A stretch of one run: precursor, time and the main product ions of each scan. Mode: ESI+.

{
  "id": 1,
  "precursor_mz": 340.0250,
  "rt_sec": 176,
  "mz": [89.0579,105.0353,106.0367,133.0981,136.0788,174.0881,174.1110,182.9673,186.1088,197.9527,198.1189,204.1247,205.1365,217.9847,219.1300,248.1460,249.1645,259.0161,266.1879,271.9784,277.0864,279.0710,317.0064,321.1730,325.2287,332.2085,333.0319,336.2015],
  "intensity": [276,999,455,284,276,237,377,260,280,315,292,292,280,260,257,501,307,556,233,253,257,241,715,358,377,369,280,956]
}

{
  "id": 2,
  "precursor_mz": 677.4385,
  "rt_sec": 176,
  "mz": [204.1207,248.1473,262.1659,263.1704,292.1743,306.1929,336.2017,350.2148,380.2301,381.2325,394.2419,396.2604,418.7037,424.2542,438.2697,468.2721,482.2820,484.3059,512.3151,526.3223,556.3342,632.3882,633.3839,634.3919,635.4123,662.3963,663.3975,664.4123],
  "intensity": [176,188,120,70,133,180,165,205,193,78,296,49,44,144,149,60,47,42,93,80,101,478,252,110,45,999,238,70]
}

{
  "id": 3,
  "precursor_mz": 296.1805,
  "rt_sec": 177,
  "mz": [89.0615,133.0872,159.0791,163.9047,177.1193,179.1150,186.1159,201.8873,218.1352,221.1377,222.1419,231.1357,239.2612,260.0591,265.1572,277.0880,279.1631,281.1065,283.1714],
  "intensity": [445,999,53,122,336,79,168,191,163,305,173,170,81,221,140,99,127,170,168]
}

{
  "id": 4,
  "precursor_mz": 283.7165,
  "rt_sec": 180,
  "mz": [114.0905,116.0382,134.9359,145.1261,210.1448,228.1510,230.8223,236.1623,242.0503,247.2475,282.1927,283.7166],
  "intensity": [999,52,99,144,151,146,123,116,136,211,95,570]
}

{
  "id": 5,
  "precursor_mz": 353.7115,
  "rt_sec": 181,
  "mz": [89.0585,133.0906,160.0918,161.1048,167.0753,169.0865,195.1219,204.1183,212.1505,221.0730,223.1424,230.1421,247.1780,248.1435,249.1567,257.1600,266.1443,283.1715,285.0149,287.0650,292.1497,292.1807,293.1784,299.0505,308.1499,336.2024,337.1906,349.0985],
  "intensity": [999,548,261,290,288,213,196,548,234,240,219,394,216,424,270,415,205,240,222,237,205,225,344,205,231,560,216,187]
}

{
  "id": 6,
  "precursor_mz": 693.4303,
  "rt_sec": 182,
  "mz": [103.0398,219.1429,229.1181,232.0824,255.0391,258.1602,262.0717,262.1664,293.1693,306.2032,307.1878,328.0345,350.2169,351.0570,351.2180,358.1038,373.0240,394.2494,395.2630,438.2605,440.2704,482.2930,526.3174,641.0952,651.6773,676.4094,677.3992,681.0577],
  "intensity": [222,295,205,210,269,275,193,561,193,356,418,205,871,205,590,199,190,479,240,251,245,409,240,169,190,999,269,318]
}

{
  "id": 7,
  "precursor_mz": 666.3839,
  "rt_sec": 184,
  "mz": [103.0391,131.0688,133.0855,177.1294,178.1093,188.1293,191.0949,206.1425,230.1211,235.1150,274.9364,284.1856,337.1245,338.2126,338.6512,374.0738,379.9001,385.2075,473.0290,493.9876,606.3133,622.0269,623.0258,628.5302,649.3724,650.3766,664.4299,666.3892],
  "intensity": [137,61,310,77,54,51,59,69,82,96,67,63,64,47,60,63,59,70,87,57,58,635,141,60,60,107,61,999]
}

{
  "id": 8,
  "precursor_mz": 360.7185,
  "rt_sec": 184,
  "mz": [89.0579,97.0635,131.0234,133.0761,156.0875,163.0691,174.1081,177.0895,177.1091,188.1045,201.1578,232.1208,238.0154,243.0833,262.1675,275.9141,306.1937,307.1947,325.0720,336.1942,343.1468,350.2115,351.2038,351.2229],
  "intensity": [999,360,679,166,459,243,382,486,760,320,441,248,252,373,590,356,400,261,274,382,130,661,310,257]
}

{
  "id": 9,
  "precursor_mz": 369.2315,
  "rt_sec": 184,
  "mz": [115.0339,133.0646,174.1095,175.0024,176.1173,177.1102,219.1069,243.1481,257.0885,261.1504,262.1706,270.2450,283.1737,293.1257,293.9039,295.1574,306.1887,327.2260,335.1389,337.1977,340.0963,343.0435,349.1945,350.2078,352.1833,353.0999,360.7228,367.1713],
  "intensity": [351,369,77,220,373,225,270,441,130,378,868,522,625,306,310,211,999,310,243,315,261,248,248,576,419,490,185,149]
}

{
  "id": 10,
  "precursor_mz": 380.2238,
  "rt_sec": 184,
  "mz": [89.0725,103.0730,133.0789,157.9652,196.9088,199.1178,223.0537,244.1617,257.0738,261.1275,265.1146,280.1363,287.8712,296.6775,305.1544,306.1844,336.1457,345.0972,346.1640,350.1792,350.2163,351.2102,357.9027,360.7041,363.1799,371.6504,371.7127,372.7232],
  "intensity": [385,568,284,527,266,578,605,257,316,697,335,335,353,568,325,412,293,440,261,578,999,555,312,376,454,399,555,298]
}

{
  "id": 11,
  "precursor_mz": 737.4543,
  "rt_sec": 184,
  "mz": [135.0766,261.1119,262.1653,306.1882,306.2278,347.2371,350.2081,366.8916,394.2444,395.2563,396.2620,429.1668,438.2686,482.2922,484.3123,496.8818,526.3190,541.0457,603.1324,612.9912,618.7672,642.1906,689.1543,720.4346,721.4363,722.3746,722.4387,735.3760],
  "intensity": [156,108,135,304,130,135,205,93,336,105,215,99,130,386,115,138,358,96,105,113,112,96,121,999,321,104,169,110]
}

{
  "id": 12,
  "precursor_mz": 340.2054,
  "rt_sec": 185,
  "mz": [89.0600,90.0620,102.0675,121.0382,132.0992,133.0852,134.0886,136.0927,156.9557,164.0983,177.1095,177.1507,178.1120,199.1261,201.0537,201.1100,221.1339,235.1171,243.1439,263.2426,265.1665,283.1702,284.1815,300.0484,309.1906,326.3038,327.1943,340.2080],
  "intensity": [489,82,49,62,45,999,109,44,41,47,395,38,60,51,52,39,114,43,63,42,85,85,39,38,40,50,52,107]
}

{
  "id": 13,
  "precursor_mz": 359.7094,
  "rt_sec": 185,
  "mz": [89.0602,105.0446,122.0661,131.0679,133.0858,144.0766,166.0863,177.1140,178.1156,188.1007,210.1164,211.9399,218.1127,221.1392,228.1226,232.1305,239.1416,261.1167,263.1675,289.0970,304.1120,318.1774,337.1651,340.7132,341.7055,349.7317,351.2008,351.7030],
  "intensity": [999,142,138,153,958,324,151,711,99,157,169,102,135,106,103,228,100,180,118,117,121,102,211,496,184,127,440,109]
}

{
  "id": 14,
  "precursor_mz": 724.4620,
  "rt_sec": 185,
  "mz": [130.0482,133.0867,134.0885,145.0460,151.0742,177.0906,177.1119,208.1133,219.1612,293.0599,297.0037,312.1637,395.2429,464.0356,514.1031,553.0411,584.3351,592.3571,634.6382,642.9226,649.1364,650.7774,669.3359,679.4183,680.4417,706.3977,706.4413,724.4677],
  "intensity": [21,189,43,30,27,26,34,28,30,23,27,33,32,22,53,35,34,35,45,33,25,28,31,98,53,32,29,999]
}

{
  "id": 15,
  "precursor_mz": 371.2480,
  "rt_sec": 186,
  "mz": [89.0584,123.0938,177.1200,207.1337,220.1491,221.1393,259.0851,262.1604,263.0981,265.1591,303.1385,306.1949,328.2089,332.1572,333.0692,368.7097,369.1849,369.2408],
  "intensity": [754,848,528,980,537,848,104,650,811,509,707,500,679,999,622,707,679,631]
}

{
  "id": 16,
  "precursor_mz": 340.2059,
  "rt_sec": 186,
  "mz": [89.0604,103.0740,130.0891,131.0667,133.0834,159.0691,173.0862,177.1043,177.1325,195.2302,197.9846,221.1401,242.0805,257.1225,259.1098,264.1479,295.1612,304.1835,338.1525],
  "intensity": [999,220,226,175,313,172,164,164,285,48,73,598,229,166,212,121,121,73,144]
}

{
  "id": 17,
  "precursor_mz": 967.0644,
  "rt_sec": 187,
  "mz": [164.9599,167.0812,181.1246,201.1241,229.1083,249.9353,250.0406,295.1939,493.0712,497.8723,506.1100,527.1572,534.6922,565.9599,597.9247,602.0726,640.0421,729.0918,762.1338,789.9871,790.9779,792.0903,815.3741,819.0093,829.6425,845.9286,922.0098,923.0182],
  "intensity": [45,32,31,26,34,27,36,34,46,33,34,35,38,46,27,50,34,40,32,105,48,29,34,32,38,28,999,295]
}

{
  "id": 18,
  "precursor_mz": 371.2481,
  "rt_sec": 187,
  "mz": [89.0589,103.0387,131.0765,133.0831,168.9926,177.1071,209.0491,224.1975,227.1255,239.1473,243.1753,251.9285,257.1358,278.1798,301.1743,303.1250,311.1383,333.0638,369.1821,369.6680],
  "intensity": [249,278,413,320,320,379,531,287,287,249,346,245,253,215,202,291,164,46,999,337]
}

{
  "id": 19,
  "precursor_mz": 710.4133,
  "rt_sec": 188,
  "mz": [99.0772,103.0376,131.0659,135.0741,147.0563,147.0723,163.0958,188.1298,199.1099,220.1471,228.1288,232.1552,259.1252,329.0789,366.0233,387.1784,425.2574,437.1585,443.1365,465.1391,481.2718,496.3106,584.3568,691.4316,693.3995,694.4191,708.4598,710.4153],
  "intensity": [100,172,113,106,102,190,171,144,136,127,106,111,139,116,108,105,117,121,105,110,125,122,106,102,302,111,219,999]
}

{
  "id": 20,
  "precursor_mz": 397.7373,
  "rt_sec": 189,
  "mz": [113.1325,133.0925,181.9601,192.0213,205.1400,226.1036,247.1322,256.8737,257.2294,270.0240,285.0526,301.1725,306.2134,309.2089,310.1044,323.9514,336.1865,340.1177,351.2100,354.1913,382.7343,394.2447,395.1947,396.1971],
  "intensity": [719,999,607,784,121,355,458,878,924,906,495,794,131,570,887,299,336,775,532,747,691,392,290,336]
}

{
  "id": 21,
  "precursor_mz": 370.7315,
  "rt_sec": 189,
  "mz": [89.0593,131.0701,133.0849,144.0735,155.0966,173.1345,175.1028,177.1114,178.0485,188.1274,191.0905,198.1201,199.0875,210.1140,221.1400,227.0820,235.1435,243.1465,246.9198,246.9781,263.1808,287.1667,297.1669,327.2140,333.2052,362.2236,362.7212,363.2212],
  "intensity": [999,236,660,150,115,102,180,717,107,105,119,151,80,81,613,90,104,287,90,88,127,94,94,95,82,298,100,322]
}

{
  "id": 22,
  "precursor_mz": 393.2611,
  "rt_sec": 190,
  "mz": [89.0651,133.0879,134.0049,149.0213,177.1122,202.1214,238.1066,270.1204,275.1320,299.1811,305.1519,309.1081,309.1438,310.2010,311.1707,391.1861],
  "intensity": [999,807,112,411,358,385,454,502,523,326,353,256,433,486,449,331]
}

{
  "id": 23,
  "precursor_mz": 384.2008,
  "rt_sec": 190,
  "mz": [89.0652,131.0711,133.0877,135.0953,136.1218,168.0961,176.1253,177.1142,199.1196,202.1115,228.1159,254.1177,277.1676,289.9708,321.0383,323.1529,333.2105,339.2408,347.1674,353.2186,360.2474,363.2290,367.0458,369.2213,373.7119,374.2173,381.6932,384.1993],
  "intensity": [161,92,140,84,126,115,106,268,100,98,203,80,143,107,92,118,133,78,99,95,172,99,78,99,111,173,107,999]
}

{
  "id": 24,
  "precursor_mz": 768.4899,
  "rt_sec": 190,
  "mz": [133.0839,176.0979,249.1906,289.0997,331.1488,353.2016,362.9322,440.1600,472.7628,475.0696,476.9382,492.7848,509.0916,547.0170,561.1708,582.2455,608.3137,613.6376,623.6215,641.0637,643.3023,649.0805,702.7604,702.9974,710.8129,765.2796,765.6807,768.4886],
  "intensity": [135,126,95,83,95,86,87,72,124,87,106,75,123,77,112,93,113,155,110,83,74,89,74,130,129,98,80,999]
}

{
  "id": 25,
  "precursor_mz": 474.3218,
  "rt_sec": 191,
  "mz": [89.0577,103.0748,130.0949,133.0887,134.0869,147.1007,203.0864,217.1025,228.1193,235.0902,249.1812,253.1961,268.1006,277.1226,293.1791,295.0736,311.1629,312.7475,341.1230,347.1825,426.2242,439.1534,446.7101,457.3031,458.3071,472.2662,472.3046,474.3273],
  "intensity": [380,261,196,819,149,235,177,189,170,275,161,154,221,219,182,154,226,154,228,272,163,172,170,999,196,366,221,936]
}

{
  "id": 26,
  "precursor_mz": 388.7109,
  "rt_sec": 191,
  "mz": [103.0293,129.0527,131.0631,145.1034,151.0650,177.1112,181.0596,191.0578,202.1072,220.1038,220.1342,228.1142,243.0486,244.1260,261.8273,274.8961,286.1304,293.1364,299.0127,304.1604,305.2443,318.1613,329.1961,347.2114,349.1836,353.2176,354.3131,380.7056],
  "intensity": [859,929,745,517,614,263,833,639,473,631,517,639,105,491,491,175,421,727,526,639,526,403,999,780,596,754,561,736]
}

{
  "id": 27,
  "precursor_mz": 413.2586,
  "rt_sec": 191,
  "mz": [89.0587,99.0434,114.0880,132.0746,133.0854,143.0701,147.0654,160.0403,177.1172,217.0381,218.1445,240.1132,264.1674,272.2290,281.8017,293.0694,306.1694,349.2973,353.1562,353.2253,358.1083,384.7355,389.7403,393.2267,397.2383,404.7460,407.7802,411.1898],
  "intensity": [887,389,344,247,999,318,247,310,299,202,198,647,385,243,408,393,198,240,277,561,217,262,314,198,292,378,460,449]
}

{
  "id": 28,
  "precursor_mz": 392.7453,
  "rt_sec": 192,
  "mz": [77.0626,89.0602,124.0764,130.0838,132.0719,133.0853,134.0889,135.1035,146.0926,151.1050,155.0956,177.1116,178.0587,196.1237,199.1229,207.1219,208.8145,221.1390,227.1840,243.1492,262.1604,263.1899,307.1316,309.1911,347.1476,377.1627,384.2331,384.7357],
  "intensity": [58,352,56,48,55,999,110,42,58,51,53,433,44,50,93,53,57,184,46,119,44,77,44,49,50,48,161,155]
}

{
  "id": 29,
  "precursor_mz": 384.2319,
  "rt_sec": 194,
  "mz": [89.0595,101.0935,131.0697,131.0920,133.0844,151.1105,162.0887,175.1109,177.1154,205.1246,205.1472,216.0816,225.1275,237.0702,248.1302,249.1799,275.0776,310.1922,312.2068,315.1927,322.1730,325.0228,329.2122,329.2651,336.0287,339.2631,365.2213,367.1997],
  "intensity": [912,257,220,390,919,337,340,257,999,363,254,216,246,204,201,318,250,227,246,227,250,201,310,303,325,246,337,276]
}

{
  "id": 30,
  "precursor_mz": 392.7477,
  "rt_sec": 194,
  "mz": [89.0601,102.0639,103.0387,106.0500,131.0693,133.0864,147.0970,155.0971,175.1173,184.1024,199.1258,224.8949,243.1464,247.1498,249.0909,265.1693,279.1980,286.1798,295.1728,323.1628,342.0393,342.6730,351.1324,359.2047,370.1190,390.2122,391.1614,391.2122],
  "intensity": [509,417,999,417,310,542,251,453,380,358,461,240,398,210,291,380,243,177,217,317,166,184,203,214,159,347,184,394]
}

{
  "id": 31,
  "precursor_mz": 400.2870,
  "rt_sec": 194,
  "mz": [87.0456,102.0671,103.0368,103.0735,116.0674,117.0680,117.1075,130.0869,132.0796,133.0835,147.0980,161.1151,177.1132,191.1259,195.0802,265.1502,287.1434,309.1917,321.2238,325.2439,381.2511,383.2054,383.2647,384.2691,391.7259,393.7482,398.1813,400.2871],
  "intensity": [243,188,361,426,197,162,170,188,159,293,197,452,472,201,182,162,140,230,184,182,157,306,999,267,208,170,190,339]
}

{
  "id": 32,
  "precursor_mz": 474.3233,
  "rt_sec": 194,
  "mz": [107.9638,133.0788,177.1157,209.8170,228.1170,230.8316,236.1125,237.0804,249.1545,251.0689,269.1121,289.1086,319.9683,336.2094,389.1252,410.1470,424.2597,425.7189,426.9493,437.0704,453.2742,455.2332,457.2992,468.2865,474.3264],
  "intensity": [208,667,551,186,109,281,259,346,350,259,69,339,419,233,343,226,193,230,288,175,332,150,999,310,273]
}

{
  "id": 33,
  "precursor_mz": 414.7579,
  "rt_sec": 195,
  "mz": [87.0459,89.0594,103.0365,130.0841,131.0714,133.0853,134.0873,135.0910,177.1097,188.1042,195.1215,199.1236,200.1277,221.1389,228.1193,232.1306,239.1440,243.1513,265.1650,287.1814,309.1847,353.2193,397.2512,406.2499,406.7515,407.2567,413.2065,414.7563],
  "intensity": [123,999,92,81,85,856,120,47,422,83,71,176,70,289,57,63,58,245,121,53,54,75,76,292,146,66,111,84]
}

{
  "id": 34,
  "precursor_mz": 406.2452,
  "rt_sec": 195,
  "mz": [80.0554,89.0584,102.0682,103.0424,113.0543,124.0841,133.0852,134.0894,135.0923,168.1028,177.1140,193.0479,194.0490,199.1172,221.1372,222.1377,237.0745,239.1537,265.1708,281.0935,282.1049,287.1550,309.1879,384.2452,387.1624,388.1672,395.7200,406.2486],
  "intensity": [52,426,52,75,51,62,999,42,53,67,327,297,41,76,203,42,123,62,47,45,38,46,38,46,51,69,43,215]
}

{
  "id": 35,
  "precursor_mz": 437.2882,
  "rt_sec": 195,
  "mz": [89.0592,113.9597,133.0843,210.0837,228.1171,237.0740,239.1437,251.0402,258.1441,263.1721,265.1545,274.1517,277.2093,300.0877,311.1940,316.1419,353.2096,376.1743,378.2440,393.2268,401.1760],
  "intensity": [999,244,244,456,309,244,295,235,309,258,249,203,299,244,216,295,405,78,345,345,244]
}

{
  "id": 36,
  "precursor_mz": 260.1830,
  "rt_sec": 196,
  "mz": [130.1199,135.0801,187.0719,188.1309,220.1300,225.1109,260.1855],
  "intensity": [436,305,185,324,363,324,999]
}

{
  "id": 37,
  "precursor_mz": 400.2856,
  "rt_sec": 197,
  "mz": [133.0889,143.1081,151.0946,158.9031,171.1027,191.1243,205.1410,229.1571,237.9495,242.1219,249.1866,250.1185,260.1279,264.1483,271.1720,290.1036,294.1944,307.0180,359.0653,366.2043,370.7247,383.2640,384.2622,400.2888],
  "intensity": [565,286,667,272,367,636,226,120,290,212,49,251,208,339,244,254,290,265,332,279,60,999,230,466]
}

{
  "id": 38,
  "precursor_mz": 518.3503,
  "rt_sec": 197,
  "mz": [89.0568,103.0774,113.9828,133.0860,133.1109,175.0894,240.1478,272.1356,301.9964,304.2033,308.1154,315.0788,321.1347,385.2467,393.2646,413.6581,418.0522,436.8043,450.2516,493.7267,497.7311,498.3152,501.3258,502.3225,505.2285,516.2063,516.3472,518.3548],
  "intensity": [256,217,189,182,258,351,196,186,177,167,179,167,172,167,201,177,170,368,198,179,241,215,796,208,177,196,425,999]
}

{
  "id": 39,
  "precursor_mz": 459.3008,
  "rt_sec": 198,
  "mz": [87.0413,89.0573,121.0395,129.0516,133.0870,174.0467,177.1108,178.1154,205.9188,223.0912,228.1160,246.1781,256.1183,257.1579,259.0609,263.1247,267.1783,272.1133,309.0280,317.0826,319.1355,441.2639,448.2244,450.7766,451.7905,456.2223,459.3033],
  "intensity": [868,635,642,590,999,685,561,620,510,576,569,569,861,233,248,306,430,474,459,496,423,751,401,722,489,481,693]
}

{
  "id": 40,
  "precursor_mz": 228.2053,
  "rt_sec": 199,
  "mz": [105.0293,183.1281,183.1491,186.9494,228.2053],
  "intensity": [907,700,677,999,631]
}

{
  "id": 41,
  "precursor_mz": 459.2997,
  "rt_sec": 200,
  "mz": [81.0597,89.0609,114.0902,133.0850,134.0892,135.0889,173.0698,175.0890,177.1097,199.1245,210.1148,221.1351,228.1230,230.1705,239.1402,265.1694,309.0496,309.2093,311.1844,322.1878,391.1945,395.2142,441.2681,450.2691,457.1368,457.2291,457.7678,459.3043],
  "intensity": [148,694,178,999,275,107,181,119,724,157,136,305,109,113,148,119,109,127,104,139,150,112,212,222,110,842,138,174]
}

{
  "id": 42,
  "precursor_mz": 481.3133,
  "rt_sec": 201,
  "mz": [133.0882,135.0873,164.9172,173.0843,175.0954,177.1117,184.1284,199.1111,220.0768,228.8282,235.0846,239.1539,262.1837,265.1671,299.0419,367.1076,437.3075,439.1398,445.1787,447.2784,461.2739,464.2223,464.3076,464.6909,470.4185,472.8024,479.3000,481.3087],
  "intensity": [842,553,545,677,743,735,479,776,710,471,586,776,405,537,603,537,545,471,710,677,801,421,438,429,999,487,545,578]
}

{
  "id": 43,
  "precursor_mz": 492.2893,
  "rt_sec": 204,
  "mz": [87.0472,89.0593,133.0840,177.1096,178.1114,188.0983,189.0404,193.0483,194.0540,199.1248,210.1217,221.1421,222.1385,232.1359,237.0728,265.1704,295.6964,461.2688,469.2529,472.2763,475.2225,476.2215,480.8099,481.2946,483.2774,483.7819,484.2807,490.2141],
  "intensity": [88,288,711,300,64,66,123,999,148,61,61,185,68,88,364,62,80,92,115,90,405,196,187,86,293,137,61,71]
}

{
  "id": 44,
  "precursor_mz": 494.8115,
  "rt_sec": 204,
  "mz": [89.0603,103.0373,133.0859,147.0665,149.0235,177.1099,193.0478,194.0548,210.1159,221.1339,230.1470,237.0742,265.1664,270.1132,281.0399,281.0973,309.1850,342.1960,400.9796,458.2014,475.2143,476.2239,483.2862,492.2439,492.2991,493.2026,493.2490,493.2999],
  "intensity": [104,48,444,54,59,101,999,96,99,145,49,543,119,50,51,62,65,51,49,47,215,194,101,339,60,53,88,998]
}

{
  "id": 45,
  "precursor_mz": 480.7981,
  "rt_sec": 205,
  "mz": [89.0593,103.0397,124.0821,133.0846,147.0636,157.0836,163.0956,175.0984,177.1057,199.1269,205.0458,226.1048,229.1223,258.1113,261.0997,264.1654,279.1373,293.1362,315.1597,327.1948,341.2274,393.0991,428.2619,435.9329,442.2768,462.2626,472.8063,474.2684],
  "intensity": [755,620,306,999,669,161,195,262,353,589,166,179,169,169,174,174,202,184,195,260,182,166,176,210,182,158,215,174]
}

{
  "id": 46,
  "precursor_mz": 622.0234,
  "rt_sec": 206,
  "mz": [117.0549,203.1340,207.9822,226.0001,227.9242,230.0853,241.0942,243.9362,245.0993,250.9124,267.9386,285.9509,289.9442,311.0802,312.0841,313.0779,329.9621,333.0502,333.0818,349.9637,393.9741,416.3285,477.9893,539.9959,560.0198,619.8194,620.3718,622.0296],
  "intensity": [30,25,26,37,30,26,27,31,34,29,34,26,36,437,30,45,30,46,40,28,31,29,81,103,25,28,37,999]
}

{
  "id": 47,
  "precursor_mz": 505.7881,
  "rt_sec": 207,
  "mz": [80.0555,89.0571,102.0732,121.1018,133.0887,134.0898,143.0818,177.1112,178.1144,193.0478,194.0551,199.1216,210.1275,221.1286,232.1278,237.0777,265.1649,287.1421,309.1893,323.1508,351.2044,353.2113,397.0087,449.2541,450.0130,483.7783,487.3011,498.2585],
  "intensity": [246,565,286,201,459,213,201,236,223,999,354,474,206,218,211,326,193,226,271,256,198,341,198,256,246,266,264,228]
}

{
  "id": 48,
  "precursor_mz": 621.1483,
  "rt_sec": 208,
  "mz": [124.1295,145.0867,156.0092,156.0754,156.1144,206.9777,208.9649,219.0632,227.9232,245.9393,257.0387,270.9263,270.9561,311.0333,311.0802,311.2589,312.0821,313.0790,332.9337,333.0564,380.1305,475.9901,477.9839,498.9155,503.7643,540.0026,558.0119,601.3594],
  "intensity": [26,23,31,59,22,38,37,24,30,30,26,22,28,30,999,23,142,36,26,26,30,34,45,27,27,81,39,25]
}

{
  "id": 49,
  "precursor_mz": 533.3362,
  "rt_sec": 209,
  "mz": [89.0580,101.0621,133.0849,147.0982,175.0933,177.1124,186.0573,193.0492,221.1371,227.1005,235.1464,237.0733,238.0781,240.1248,281.1023,309.1876,325.1366,331.2012,333.0644,482.8117,515.3359,516.3386,516.8182,519.2484,524.8281,525.8256,527.3116,531.2610],
  "intensity": [246,133,779,130,141,326,138,999,585,110,166,434,158,142,162,134,137,130,151,140,396,253,181,384,408,396,168,137]
}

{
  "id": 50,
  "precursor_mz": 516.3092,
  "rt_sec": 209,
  "mz": [80.0534,89.0582,90.0596,103.0394,103.0744,117.0876,133.0872,157.0938,177.1099,189.1173,191.1206,193.0473,201.1086,205.1396,221.1401,249.1726,265.1634,281.1017,282.0410,283.1694,293.1978,333.0588,337.2149,395.2234,397.2433,446.2724,474.9595,485.2962],
  "intensity": [194,168,97,121,251,129,999,141,498,157,117,200,105,185,220,106,165,184,114,135,161,229,102,112,117,109,114,135]
}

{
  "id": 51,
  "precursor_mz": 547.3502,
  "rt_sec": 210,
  "mz": [87.0417,87.0589,89.0580,117.0873,131.0723,133.0855,133.1135,175.0933,177.1114,199.1255,221.1375,222.1309,239.1302,243.1445,274.1762,276.1614,309.1823,327.1996,328.2020,333.0650,353.2146,490.9631,502.8050,538.3206,545.2890,545.7869],
  "intensity": [112,115,478,144,128,999,108,131,751,350,274,121,108,107,126,192,107,113,111,119,176,102,168,198,418,352]
}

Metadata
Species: Homo sapiens
MS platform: maXis
Preparation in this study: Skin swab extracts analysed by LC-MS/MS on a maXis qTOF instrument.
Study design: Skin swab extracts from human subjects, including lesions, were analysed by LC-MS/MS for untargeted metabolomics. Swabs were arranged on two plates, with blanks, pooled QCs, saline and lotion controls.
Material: skin swab extract
Data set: skin swabs
Tags: skin swabs, lesions
